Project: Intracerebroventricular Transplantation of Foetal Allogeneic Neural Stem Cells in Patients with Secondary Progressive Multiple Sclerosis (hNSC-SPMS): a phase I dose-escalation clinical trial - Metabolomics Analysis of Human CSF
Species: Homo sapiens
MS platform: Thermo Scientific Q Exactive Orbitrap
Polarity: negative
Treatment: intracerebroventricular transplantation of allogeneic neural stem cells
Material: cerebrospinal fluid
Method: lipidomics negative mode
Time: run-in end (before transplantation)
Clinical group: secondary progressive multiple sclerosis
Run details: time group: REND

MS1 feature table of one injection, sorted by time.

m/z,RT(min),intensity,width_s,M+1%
199.108,2.16,1.1e4,6,-
580.362,2.16,2.2e4,2,-
434.012,2.16,1.7e4,9,-
179.056,2.16,1.2e4,2,-
635.037,2.17,4.3e4,3,-
637.034,2.17,3.2e4,3,-
189.007,2.17,1.8e4,43,-
187.097,2.17,1.2e4,4,-
238.145,2.17,1.2e4,5,-
183.102,2.17,1.1e4,5,-
526.042,2.17,1.1e4,2,-
439.069,2.18,5.4e4,2,-
662.056,2.18,4.2e4,5,67
407.086,2.18,3.9e4,2,-
333.138,2.18,3.6e4,9,-
126.904,2.18,1.6e4,22,-
198.076,2.18,1.4e4,10,-
211.133,2.18,1.3e4,3,-
595.121,2.19,2.4e4,12,-
149.059,2.20,3.1e4,13,-
222.936,2.21,1.1e5,3,-
321.062,2.21,1.0e5,4,-
152.005,2.21,9.6e4,7,-
283.995,2.21,6.1e4,14,-
206.996,2.21,6.0e4,2,-
224.670,2.21,5.1e4,6,-
500.073,2.21,5.1e4,5,-
390.882,2.21,4.3e4,3,-
192.980,2.21,2.9e4,5,-
132.044,2.21,2.2e4,4,-
432.033,2.22,1.1e5,8,-
595.101,2.22,1.1e5,4,54
238.677,2.22,1.1e5,3,-
221.048,2.22,1.0e5,4,-
164.820,2.22,9.0e4,3,-
335.571,2.22,8.8e4,4,-
305.198,2.22,7.4e4,11,-
148.820,2.22,7.0e4,4,-
388.283,2.22,6.3e4,4,-
299.051,2.22,6.0e4,3,-
221.129,2.22,5.4e4,10,-
284.974,2.22,5.0e4,9,-
305.216,2.22,4.7e4,2,-
388.061,2.22,4.7e4,5,-
527.020,2.22,4.7e4,6,-
302.023,2.22,4.6e4,3,-
526.090,2.22,4.3e4,7,-
746.137,2.22,4.1e4,5,-
509.118,2.22,3.8e4,7,-
265.156,2.22,3.6e4,3,-
191.983,2.22,2.8e4,5,-
132.976,2.22,2.6e4,5,-
148.817,2.23,1.0e5,5,-
223.676,2.23,8.7e4,4,-
317.072,2.23,5.5e4,6,-
171.113,2.23,3.8e4,58,-
238.955,2.23,3.3e4,2,-
500.090,2.24,6.4e4,7,-
225.185,2.24,5.8e4,7,-
198.113,2.24,4.1e4,5,-
490.999,2.24,2.3e4,4,-
183.077,2.24,2.0e4,3,-
297.244,2.25,8.3e4,18,-
501.069,2.25,5.5e4,7,-
221.154,2.25,2.9e4,3,-
171.102,2.25,5.0e4,48,-
488.108,2.25,4.8e4,3,-
232.924,2.25,4.3e4,2,-
464.058,2.25,2.7e4,6,-
420.051,2.25,2.5e4,2,-
214.189,2.25,2.2e4,3,-
391.020,2.26,8.7e4,7,-
248.140,2.26,4.9e4,8,-
343.037,2.26,4.5e4,10,-
226.144,2.26,4.2e4,25,-
211.145,2.26,3.9e4,3,-
374.100,2.26,3.8e4,8,-
157.061,2.26,2.6e4,15,-
465.093,2.27,4.3e4,11,-
180.102,2.27,4.1e4,9,-
507.048,2.27,3.7e4,3,-
215.009,2.27,3.1e4,10,-
269.151,2.27,6.6e4,91,-
204.114,2.27,3.8e4,5,-
188.128,2.27,3.7e4,8,-
220.995,2.27,2.1e4,3,-
450.061,2.28,4.8e4,8,-
179.056,2.28,3.7e4,9,-
219.113,2.28,3.0e4,3,-
187.087,2.28,1.7e4,4,-
508.085,2.29,1.1e5,4,-
493.070,2.29,9.8e4,4,33
509.082,2.29,8.7e4,5,-
153.002,2.29,6.6e4,5,-
223.381,2.29,4.7e4,3,-
225.377,2.29,3.4e4,4,-
213.025,2.29,3.3e4,7,-
136.972,2.29,2.8e4,5,-
213.185,2.30,1.1e5,49,-
193.035,2.30,9.9e4,5,-
147.029,2.30,6.9e4,4,-
594.123,2.30,4.6e4,14,-
424.074,2.30,3.4e4,2,-
247.031,2.30,1.1e5,4,-
169.034,2.30,7.7e4,6,-
207.087,2.30,7.7e4,3,-
179.019,2.30,7.3e4,4,-
133.985,2.30,7.1e4,5,-
299.259,2.30,5.1e4,22,-
195.014,2.30,5.0e4,4,-
267.233,2.30,3.7e4,7,-
226.012,2.30,3.5e4,4,-
204.026,2.30,3.0e4,3,-
132.976,2.30,2.3e4,6,-
205.108,2.30,2.2e4,6,-
151.987,2.31,4.2e4,4,-
455.071,2.31,3.8e4,7,-
519.103,2.31,2.8e4,2,-
125.071,2.31,2.3e4,12,-
126.904,2.31,2.3e4,6,-
144.065,2.31,2.1e4,5,-
242.061,2.32,1.1e5,3,-
493.124,2.32,8.6e4,5,-
359.047,2.32,7.1e4,14,-
345.032,2.32,6.7e4,7,-
211.046,2.32,6.7e4,8,-
302.005,2.32,5.9e4,11,-
255.135,2.32,4.4e4,119,-
169.016,2.32,3.1e4,5,-
433.102,2.33,6.9e4,7,-
508.030,2.33,6.4e4,12,-
565.018,2.33,6.4e4,4,-
490.998,2.33,6.3e4,4,-
655.068,2.33,6.3e4,6,-
473.109,2.33,4.5e4,12,-
185.118,2.33,4.2e4,16,-
143.107,2.33,4.0e4,10,-
431.087,2.33,3.7e4,6,-
301.031,2.33,3.5e4,4,-
234.125,2.33,3.4e4,9,-
232.924,2.33,1.2e5,4,-
148.820,2.33,8.9e4,5,-
479.108,2.33,8.7e4,6,-
418.959,2.33,8.5e4,4,-
491.090,2.33,7.0e4,4,-
458.064,2.33,6.5e4,3,-
488.108,2.33,5.5e4,5,-
284.992,2.33,4.9e4,8,-
154.946,2.33,4.5e4,8,-
453.092,2.33,3.6e4,12,-
266.962,2.33,3.2e4,8,-
471.066,2.34,1.1e5,5,-
244.997,2.34,1.1e5,4,-
164.820,2.34,9.9e4,6,-
165.264,2.34,7.6e4,6,-
623.126,2.34,7.3e4,7,-
731.066,2.34,7.2e4,2,-
287.044,2.34,6.8e4,6,-
274.972,2.34,6.7e4,4,-
822.117,2.34,4.9e4,3,-
225.124,2.34,4.0e4,5,-
364.985,2.34,2.9e4,2,-
186.113,2.34,2.9e4,8,-
262.156,2.34,2.9e4,4,-
305.964,2.35,7.5e4,4,-
578.068,2.35,7.0e4,7,-
477.249,2.35,6.8e4,13,-
604.088,2.35,6.6e4,7,-
580.070,2.35,5.1e4,7,-
306.961,2.35,4.7e4,4,-
613.076,2.35,4.0e4,8,-
198.113,2.35,3.5e4,7,-
277.184,2.35,3.3e4,9,-
141.066,2.35,2.5e4,5,-
257.239,2.36,1.1e5,4,-
507.139,2.36,8.0e4,6,-
397.245,2.36,5.3e4,4,-
525.041,2.36,4.8e4,3,-
436.205,2.36,4.6e4,20,-
132.044,2.36,1.7e4,3,-
493.124,2.37,4.5e4,3,-
376.024,2.37,4.0e4,13,-
371.120,2.38,6.7e4,2,-
286.166,2.38,5.9e4,8,-
582.104,2.38,3.7e4,2,-
390.312,2.38,2.8e4,2,-
598.081,2.39,5.6e4,5,-
204.114,2.39,2.8e4,3,-
242.176,2.41,5.3e4,5,-
598.130,2.42,1.1e5,5,-
148.076,2.42,7.6e4,60,-
473.282,2.42,7.3e4,6,-
192.980,2.42,6.6e4,3,-
239.201,2.42,6.0e4,6,-
407.265,2.42,5.5e4,9,-
254.220,2.42,4.6e4,7,-
173.024,2.42,4.4e4,5,-
358.993,2.43,8.1e4,7,-
316.058,2.43,5.0e4,6,-
143.070,2.43,3.8e4,4,-
